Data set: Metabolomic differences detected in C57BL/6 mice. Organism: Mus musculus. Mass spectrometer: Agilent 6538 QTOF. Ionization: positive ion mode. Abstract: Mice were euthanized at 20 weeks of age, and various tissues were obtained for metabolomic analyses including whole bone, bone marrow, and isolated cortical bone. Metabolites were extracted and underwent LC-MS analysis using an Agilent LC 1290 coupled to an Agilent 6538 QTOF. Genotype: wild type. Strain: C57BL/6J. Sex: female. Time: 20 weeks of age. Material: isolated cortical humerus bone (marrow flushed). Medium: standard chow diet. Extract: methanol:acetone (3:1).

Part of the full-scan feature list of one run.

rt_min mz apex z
22.02 590.801 1.5e3 -
22.02 256.261 1.5e3 -
22.02 681.695 1.4e3 -
22.05 335.872 4.3e3 -
22.05 310.855 3.3e3 -
22.05 225.875 1.9e3 -
22.05 337.870 1.9e3 -
22.05 538.761 1.6e3 -
22.05 733.737 1.5e3 -
22.05 565.788 1.5e3 -
22.05 110.056 1.4e3 -
22.07 362.890 2.6e3 -
22.07 281.839 2.5e3 -
22.07 420.853 2.4e3 -
22.07 623.742 2.2e3 -
22.07 480.811 1.5e3 -
22.07 252.898 1.5e3 -
22.07 596.724 1.5e3 -
22.07 511.743 1.4e3 -
22.09 250.900 4.9e3 -
22.09 277.917 3.9e3 -
22.09 165.922 3.4e3 -
22.09 447.872 1.4e3 -
22.12 308.859 4.4e3 -
22.12 192.941 4.2e3 -
22.12 393.833 2.5e3 -
22.12 478.807 2.5e3 -
22.12 223.878 2.5e3 -
22.12 283.833 2.4e3 -
22.12 536.769 1.6e3 -
22.14 114.088 1.8e3 -
22.14 386.873 1.7e3 -
22.14 318.884 1.5e3 -
22.14 156.135 1.4e3 -
22.14 471.847 1.4e3 -
22.16 184.887 4.9e3 -
22.16 338.337 1.7e3 -
22.16 167.917 1.6e3 -
22.16 196.860 1.6e3 -
22.18 158.066 2.5e3 -
22.18 438.187 2.4e3 -
22.21 260.925 1.5e3 -
22.23 262.129 2.6e3 -
22.23 291.864 1.5e3 -
22.25 174.143 3.6e3 -
22.25 161.101 3.1e3 -
22.25 172.089 2.3e3 -
22.25 311.923 2.0e3 -
22.25 231.058 1.8e3 -
22.27 116.106 1.9e3 -
22.27 165.135 1.8e3 -
22.27 427.839 1.7e3 -
22.27 301.895 1.6e3 -
22.27 447.290 1.4e3 -
22.30 175.118 2.5e3 -
22.30 343.216 1.4e3 -
22.32 437.183 7.8e3 -
22.32 233.906 2.6e3 -
22.32 208.886 2.4e3 -
22.32 189.134 1.8e3 -
22.32 291.116 1.7e3 -
22.32 341.260 1.4e3 -
22.34 437.190 8.9e3 -
22.34 173.076 1.5e3 -
22.37 333.144 1.5e3 -
22.37 180.147 1.4e3 -
22.39 551.624 2.4e3 -
22.39 453.164 2.4e3 -
22.39 505.852 2.1e3 -
22.39 522.586 2.0e3 -
22.39 641.825 2.0e3 -
22.39 379.907 1.8e3 -
22.39 399.305 1.5e3 -
22.39 337.104 1.5e3 -
22.41 184.883 8.2e3 -
22.41 206.890 3.6e3 -
22.41 385.287 1.5e3 -
22.41 329.188 1.5e3 -
22.41 320.862 1.4e3 -
22.43 438.187 2.4e3 -
22.43 213.139 2.4e3 -
22.43 631.802 1.7e3 -
22.46 289.119 3.3e3 -
22.46 176.062 2.7e3 -
22.46 240.230 2.0e3 -
22.46 430.382 1.8e3 -
22.46 563.812 1.7e3 -
22.46 121.964 1.7e3 -
22.46 333.150 1.5e3 -
22.48 158.070 1.5e3 -
22.50 709.810 3.0e3 -
22.50 410.854 2.3e3 -
22.50 355.279 1.8e3 -
22.52 550.620 4.8e3 -
22.52 437.867 3.0e3 -
22.52 389.243 2.4e3 -
22.52 320.855 1.5e3 -
22.55 625.863 2.4e3 -
22.55 438.194 2.2e3 -
22.55 421.896 2.1e3 -
